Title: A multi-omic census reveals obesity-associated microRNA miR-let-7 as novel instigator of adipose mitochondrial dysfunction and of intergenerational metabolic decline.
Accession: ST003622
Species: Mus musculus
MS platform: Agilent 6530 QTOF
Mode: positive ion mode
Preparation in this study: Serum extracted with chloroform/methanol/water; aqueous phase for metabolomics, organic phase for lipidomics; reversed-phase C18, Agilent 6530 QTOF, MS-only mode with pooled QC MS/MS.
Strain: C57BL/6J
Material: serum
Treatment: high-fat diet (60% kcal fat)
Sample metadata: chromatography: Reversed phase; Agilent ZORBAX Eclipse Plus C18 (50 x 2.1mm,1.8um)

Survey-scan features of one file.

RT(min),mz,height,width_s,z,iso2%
6.38,264.269,1.3e3,2,-,-
6.38,191.070,1.0e3,3,-,-
6.38,362.246,7.6e2,2,-,-
6.38,147.980,7.6e2,2,-,-
6.38,402.240,2.8e3,3,1,-
6.38,251.130,1.7e3,2,-,-
6.38,145.984,1.3e3,15,-,-
6.38,100.155,9.2e2,13,-,-
6.39,263.128,2.3e3,4,-,-
6.39,307.090,7.5e2,4,-,-
6.39,439.210,2.0e3,4,1,-
6.40,402.357,3.1e3,2,1,-
6.40,182.980,9.2e2,5,-,-
6.40,487.168,1.4e3,7,-,-
6.40,269.178,1.4e3,4,-,-
6.41,222.183,1.7e3,2,-,-
6.41,503.142,6.9e2,5,-,-
6.42,311.187,2.8e3,2,-,-
6.42,923.012,2.5e3,87,-,-
6.43,332.330,4.0e3,2,1,-
6.43,137.132,1.8e3,2,-,-
6.43,457.269,1.6e3,10,-,-
6.43,452.205,1.2e3,4,-,-
6.43,178.122,9.5e2,8,-,-
6.43,473.134,2.8e3,2,1,-
6.43,227.199,1.6e3,3,-,-
6.43,114.067,1.5e3,54,-,-
6.43,493.238,1.1e3,6,-,-
6.43,121.170,1.1e3,9,-,-
6.44,223.991,1.0e3,7,-,-
6.44,482.368,9.6e2,3,-,-
6.44,136.050,8.4e2,8,-,-
6.44,182.968,6.9e2,5,-,-
6.45,100.158,1.0e3,4,-,-
6.45,406.206,8.2e2,3,-,-
6.45,468.312,1.9e3,3,-,-
6.45,421.319,9.1e2,8,-,-
6.45,443.303,8.9e2,2,-,-
6.45,438.347,8.0e2,2,-,-
6.46,387.194,4.3e3,2,1,-
6.46,425.153,3.0e3,2,1,-
6.46,279.099,9.7e2,2,-,-
6.46,106.085,6.8e2,6,-,-
6.47,217.122,3.5e3,3,1,-
6.47,118.086,1.7e3,24,-,-
6.47,255.195,7.7e2,2,-,-
6.48,524.368,1.0e3,3,-,-
6.48,156.044,7.3e2,2,-,-
6.48,340.362,8.6e2,4,-,-
6.49,205.140,6.8e2,4,-,-
6.51,269.177,8.7e2,1,-,-
6.51,337.232,1.0e3,8,-,-
6.51,335.218,8.8e2,8,-,-
6.53,256.298,3.6e3,3,-,-
6.54,512.332,1.3e3,2,1,-
6.54,518.324,9.3e2,3,-,-
6.55,360.340,2.7e3,5,1,31
6.55,521.266,7.8e2,4,1,-
6.55,616.462,7.2e2,5,-,-
6.55,507.261,1.1e3,6,-,-
6.55,508.267,9.1e2,2,1,-
6.55,158.150,8.3e2,2,-,-
6.55,261.134,6.8e2,2,-,-
6.56,305.172,2.2e3,3,-,-
6.56,217.109,9.3e2,4,-,-
6.56,147.982,8.7e2,9,-,-
6.56,293.176,1.2e3,7,-,-
6.56,559.229,8.6e2,4,-,-
6.56,393.237,8.2e2,2,-,-
6.56,145.110,7.7e2,5,-,-
6.57,340.359,1.1e3,14,1,-
6.57,283.192,1.1e3,2,-,-
6.58,471.176,1.9e3,3,-,-
6.58,487.171,1.3e3,7,-,-
6.58,90.507,8.5e2,7,-,-
6.58,351.208,7.6e2,7,-,-
6.59,333.199,7.3e2,3,-,-
6.59,227.126,2.1e3,21,-,-
6.60,121.138,1.9e3,3,-,-
6.60,524.366,1.0e3,8,-,-
6.60,217.107,8.0e2,6,-,-
6.60,355.262,7.3e2,6,-,-
6.60,353.230,6.9e2,4,-,-
6.60,516.308,1.3e3,5,1,-
6.60,184.986,9.3e2,5,-,-
6.61,494.323,3.1e3,5,1,-
6.61,331.221,9.5e2,4,-,-
6.61,156.040,6.7e2,5,-,-
6.62,100.156,1.2e3,10,-,-
6.62,288.255,7.6e2,2,-,-
6.62,153.128,6.7e2,3,-,-
6.62,275.167,1.2e3,8,-,-
6.62,367.199,7.6e2,2,-,-
6.62,688.399,6.7e2,2,-,-
6.63,209.191,3.9e3,4,-,-
6.64,433.329,1.9e3,7,-,-
6.64,122.092,1.2e3,7,-,-
6.64,312.360,1.2e3,3,-,-
6.64,210.189,7.0e2,2,-,-
6.64,293.180,1.1e3,2,-,-
6.64,329.227,8.6e2,5,-,-
6.65,100.185,6.7e2,3,-,-
6.66,455.303,8.5e2,3,-,-
6.66,526.294,1.3e3,3,-,-
6.66,411.241,6.8e2,8,-,-
6.67,442.302,3.4e3,13,1,-
6.67,269.210,8.8e2,2,-,-
6.67,147.077,7.3e2,2,-,-
6.67,281.244,9.0e2,3,-,-
6.68,136.056,6.8e2,4,-,-
6.69,566.321,1.5e3,2,1,-
6.69,118.086,1.1e3,14,-,-
6.69,333.204,1.1e3,5,-,-
6.69,468.418,1.5e3,3,-,-
6.69,145.076,1.3e3,4,-,-
6.69,217.104,1.0e3,2,-,-
6.70,542.323,3.8e3,2,1,-
6.70,342.374,8.2e2,7,-,-
6.70,335.217,7.2e2,10,-,-
6.70,353.215,2.6e3,4,-,-
6.70,121.140,2.0e3,8,-,-
6.70,147.981,9.7e2,5,-,-
6.70,406.201,9.0e2,9,-,-
6.71,502.292,2.6e3,2,-,-
6.71,590.323,2.5e3,2,-,-
6.71,923.013,2.3e3,20,1,-
6.71,297.241,1.9e3,5,1,-
6.71,297.244,1.8e3,3,-,-
6.71,135.116,1.3e3,2,-,-
6.71,899.443,7.3e2,1,-,-
6.71,486.434,7.2e2,3,-,-
6.71,353.337,7.2e2,6,-,-
6.72,478.294,3.2e3,2,1,-
6.72,500.271,1.2e3,2,-,-
6.72,158.153,8.1e2,12,-,-
6.72,184.988,7.7e2,5,-,-
6.72,443.309,8.2e2,2,-,-
6.72,106.086,7.0e2,11,-,-
6.73,381.262,2.4e3,4,-,-
6.73,170.097,1.8e3,2,-,-
6.74,376.304,2.2e3,4,-,-
6.74,352.338,1.6e3,16,-,-
6.74,263.075,6.7e2,9,-,-
6.74,182.191,7.8e2,17,-,-
6.75,1035.750,1.0e3,4,1,-
6.75,331.192,8.4e2,2,-,-
6.75,147.074,1.1e3,10,-,-
6.75,746.440,8.3e2,5,-,-
6.76,395.256,1.3e3,13,-,-
6.76,544.595,1.1e3,2,-,-
6.76,634.311,9.5e2,3,-,-
6.76,458.274,8.9e2,19,-,-
6.76,323.164,2.0e3,5,-,-
6.76,399.357,1.4e3,3,-,-
6.76,582.299,1.2e3,3,-,-
6.77,227.125,1.7e3,12,-,-
6.77,355.260,8.5e2,3,-,-
6.77,406.209,8.3e2,4,-,-
6.77,285.207,1.5e3,7,-,-
6.77,124.085,9.3e2,2,-,-
6.77,281.246,7.2e2,9,-,-
6.78,145.111,8.1e2,3,-,-
6.78,274.274,7.2e2,9,-,-
6.78,610.310,3.1e3,3,1,-
6.78,1039.668,2.1e3,2,-,-
6.78,358.267,7.2e2,5,-,-
6.79,678.298,8.8e2,4,1,-
6.79,997.684,7.2e2,3,-,-
6.79,195.126,7.0e2,3,-,-
6.80,382.440,2.4e3,2,-,-
6.80,105.111,2.1e3,7,-,-
6.80,364.221,7.9e2,3,-,-
6.80,351.210,7.8e2,2,-,-
6.80,600.282,7.7e2,3,-,-
6.81,340.388,2.8e3,2,-,-
6.81,386.396,9.7e2,3,-,-
6.81,335.218,7.1e2,4,-,-
6.82,209.154,2.3e3,2,-,-
6.82,145.079,1.4e3,3,-,-
6.82,100.186,8.4e2,6,-,-
6.83,333.181,8.1e2,2,-,-
6.83,352.338,2.0e3,15,-,-
6.83,295.153,8.5e2,2,-,-
6.83,297.243,7.2e2,4,-,-
6.84,434.332,1.2e3,9,-,-
6.84,90.507,9.3e2,4,-,-
6.84,158.965,8.0e2,8,-,-
6.84,944.993,7.0e2,5,-,-
6.84,441.470,6.9e2,3,-,-
6.85,391.288,7.2e2,4,-,-
6.85,481.238,7.0e2,9,-,-
6.86,860.608,1.3e3,5,-,-
6.86,997.691,8.4e2,14,-,-
6.86,455.304,8.9e2,6,-,-
6.86,411.253,8.3e2,14,-,-
6.86,487.174,7.3e2,13,-,-
6.86,297.239,6.9e2,3,-,-
6.87,121.171,1.1e3,8,-,-
6.87,417.294,9.0e2,2,-,-
6.87,353.235,8.1e2,5,-,-
6.87,340.361,1.3e3,6,-,-
6.87,342.375,1.2e3,10,-,-
6.87,321.234,6.8e2,3,-,-
6.88,900.442,8.6e2,17,-,-
6.88,158.154,8.0e2,15,-,-
6.88,145.076,1.5e3,6,-,-
6.89,121.140,2.1e3,36,-,-
6.89,100.156,1.6e3,14,-,-
6.89,243.134,8.1e2,5,-,-
6.90,923.012,2.3e3,41,1,-
6.90,804.484,1.2e3,4,1,-
6.90,103.133,7.9e2,4,-,-
6.90,274.273,6.7e2,4,-,-
6.91,354.284,2.0e3,2,-,-
6.91,458.279,1.4e3,8,-,-
6.91,287.161,1.2e3,2,-,-
6.91,321.219,1.0e3,3,-,-
6.91,100.183,9.5e2,9,-,-
6.91,923.548,6.7e2,3,-,-
6.91,122.054,3.3e3,150,-,-
6.91,546.358,8.9e2,3,-,-
6.91,297.246,7.9e2,3,-,-
6.92,968.618,7.1e2,2,1,-
6.92,108.079,6.7e2,3,-,-
6.92,860.609,1.6e3,8,-,-
6.92,319.225,1.3e3,12,-,-
6.92,417.300,1.1e3,9,-,-
6.93,327.081,2.5e3,2,-,-
6.93,60.045,2.7e3,47,-,-
6.93,393.248,1.6e3,5,-,-
6.93,178.124,7.1e2,6,-,-
6.94,226.952,1.3e3,11,-,-
6.94,899.449,7.4e2,4,-,-
6.94,143.958,6.9e2,8,-,-
6.95,147.983,1.1e3,32,-,-
6.96,124.087,1.1e3,9,-,-
6.96,422.322,1.1e3,8,-,-
6.96,497.341,3.5e3,5,-,-
6.96,417.294,1.0e3,2,-,-
6.97,454.297,2.0e3,2,-,-
6.97,145.080,1.5e3,4,-,-
6.97,395.249,7.1e2,6,-,-
6.97,459.274,7.1e2,10,-,-
6.97,452.522,2.0e3,3,-,-
6.97,455.304,1.3e3,3,-,-
6.97,217.106,1.3e3,20,-,-
6.97,476.283,1.1e3,2,-,-
6.97,501.161,8.5e2,4,-,-
6.97,104.190,8.3e2,5,-,-
6.98,147.079,7.9e2,5,-,-
6.98,452.517,2.8e3,3,1,-
6.98,458.274,1.4e3,7,-,-
6.98,297.241,1.0e3,5,-,-
6.98,158.964,8.4e2,5,-,-
6.99,586.314,6.8e2,5,-,-
6.99,493.145,3.3e3,2,-,-
6.99,178.122,8.2e2,13,-,-
6.99,396.326,6.7e2,2,-,-
7.00,325.226,3.2e3,2,-,-
7.00,555.322,2.6e3,1,-,-
7.00,366.240,2.1e3,2,-,-
7.00,59.061,1.6e3,3,-,-
7.00,326.236,8.3e2,2,-,-
7.00,274.274,8.1e2,5,-,-
7.01,547.358,1.1e3,4,-,-
7.01,319.224,1.1e3,11,-,-
7.01,135.005,9.1e2,4,-,-
7.01,195.122,7.8e2,5,-,-
7.02,568.337,1.4e3,3,1,-
7.02,90.508,1.1e3,2,-,-
7.02,501.169,9.5e2,3,-,-
7.02,487.169,6.8e2,5,-,-
7.02,426.311,6.7e2,2,-,-
7.02,414.429,1.3e3,3,-,-
7.02,216.923,8.0e2,5,-,-
7.03,546.357,2.7e3,4,-,-
7.03,261.133,7.7e2,8,-,-
7.03,221.156,1.4e3,2,-,-
7.03,862.527,1.1e3,5,-,-
7.03,238.182,9.8e2,9,-,-
7.03,143.961,9.4e2,4,-,-
7.03,304.297,7.1e2,6,-,-
7.04,485.195,1.5e3,2,1,-
7.04,64.081,8.3e2,49,-,-
7.04,980.593,6.9e2,5,1,-
7.05,455.303,9.6e2,6,-,-
7.05,863.525,7.8e2,3,-,-
7.05,256.300,3.2e3,20,-,-
7.05,158.963,8.4e2,11,-,-
7.05,100.184,8.2e2,8,-,-
7.05,229.272,7.2e2,10,-,-
7.06,480.236,1.4e3,8,-,-
7.06,455.311,1.1e3,7,-,-
7.08,391.280,8.3e2,14,-,-
7.08,337.225,7.4e2,3,-,-
7.09,114.068,1.5e3,20,-,-
7.09,406.203,1.4e3,21,-,-
7.09,335.272,1.2e3,2,-,-
7.09,396.329,1.1e3,4,-,-
7.09,329.206,1.0e3,2,-,-
7.10,313.236,3.6e3,5,-,-
7.10,357.260,2.6e3,4,1,-
7.10,291.253,1.5e3,5,-,-
7.10,145.078,1.5e3,9,-,-
7.10,195.124,7.3e2,2,-,-
7.10,440.352,6.8e2,5,-,-
7.11,352.319,2.5e3,4,-,-
7.11,308.280,2.2e3,5,-,-
7.11,392.173,1.1e3,7,-,-
7.12,360.333,8.1e2,5,-,-
7.13,130.159,2.9e3,29,1,-
7.13,118.085,8.7e2,15,-,-
7.13,847.387,6.9e2,4,-,-
7.13,217.104,1.5e3,4,-,-
7.13,722.286,1.0e3,5,-,-
7.13,997.691,9.5e2,25,-,-
7.13,992.696,6.9e2,3,-,-
7.14,534.295,2.8e3,4,1,-
7.14,654.296,1.4e3,6,1,-
7.14,1013.666,1.2e3,4,-,-
7.14,831.420,1.2e3,6,1,-
7.14,207.205,9.7e2,4,-,-
7.14,991.670,1.0e3,4,-,-
7.15,586.311,3.4e3,7,1,-
7.15,480.241,1.5e3,4,-,-
7.15,261.130,7.5e2,3,-,-
7.16,678.474,6.9e2,8,-,-
7.16,273.166,6.8e2,6,-,-
7.16,276.167,6.7e2,4,-,-
7.17,330.264,2.5e3,5,-,-
7.17,258.243,1.3e3,5,-,-
7.17,520.327,1.6e3,3,-,-
7.17,618.247,9.0e2,3,-,-
7.18,458.277,1.1e3,7,-,-
7.18,274.277,9.1e2,6,-,-
7.18,664.455,6.7e2,8,-,-
7.19,103.131,7.9e2,29,-,-
7.19,998.701,7.5e2,11,-,-
7.19,522.355,1.6e3,6,-,-
7.19,357.264,1.2e3,3,-,-
7.19,920.568,1.1e3,5,1,48
7.19,121.168,9.9e2,4,-,-
7.19,405.296,8.3e2,6,-,-
7.20,860.616,1.6e3,2,-,-
7.20,342.371,1.3e3,30,-,-
7.20,147.076,7.8e2,5,-,-
7.20,455.309,1.1e3,9,-,-
7.20,544.340,8.2e2,3,-,-
7.20,501.167,7.8e2,5,-,-
7.20,327.193,6.8e2,4,-,-
7.21,399.248,1.8e3,3,-,-
7.21,422.326,1.3e3,9,-,-
7.21,124.087,9.3e2,13,-,-
7.21,158.965,1.0e3,4,-,-
7.21,145.114,7.8e2,5,-,-
7.22,100.182,8.3e2,8,-,-
7.22,195.123,7.3e2,6,-,-
7.22,528.407,6.9e2,2,-,-
7.23,480.234,1.2e3,3,-,-
7.23,532.381,9.2e2,2,-,-
7.23,121.172,9.2e2,2,-,-
7.23,447.345,1.3e3,18,-,-
7.23,178.124,7.4e2,2,-,-
7.24,458.284,1.0e3,2,-,-
7.24,178.122,8.4e2,14,-,-
7.24,368.428,8.3e2,4,-,-
7.24,276.168,7.6e2,3,-,-
7.25,440.357,2.0e3,2,-,-
7.25,406.278,2.0e3,2,-,-
7.25,261.130,1.1e3,3,-,-
7.25,445.316,1.0e3,4,-,-
7.25,129.019,8.0e2,2,-,-
7.25,65.019,7.2e2,4,-,-
7.25,917.401,7.1e2,7,-,-
7.25,298.346,7.0e2,6,-,-
7.26,401.287,2.0e3,3,-,-
7.26,352.321,1.6e3,3,-,-
7.26,480.240,1.2e3,13,-,-
7.26,182.190,1.0e3,28,-,-
7.26,722.508,8.7e2,3,1,-
7.26,396.331,2.7e3,3,-,-
7.26,313.235,2.0e3,4,-,-
7.26,357.262,2.0e3,3,-,-
7.26,158.963,9.4e2,5,-,-
7.27,308.279,1.4e3,3,-,-
7.27,100.184,9.0e2,7,-,-
7.27,405.294,7.9e2,6,-,-
7.28,158.155,1.1e3,7,-,-
7.28,291.255,8.6e2,2,-,-
7.28,257.303,8.0e2,15,-,-
7.29,184.986,3.2e3,3,-,-
7.29,217.105,1.7e3,9,-,-
7.29,100.156,1.5e3,35,-,-
7.29,143.959,9.5e2,5,-,-
7.29,227.126,2.4e3,10,1,-
7.29,186.981,1.5e3,3,-,-
7.29,150.027,8.8e2,4,-,-
7.29,90.936,8.5e2,4,-,-
7.30,261.133,9.7e2,8,-,-
7.30,118.120,7.7e2,2,-,-
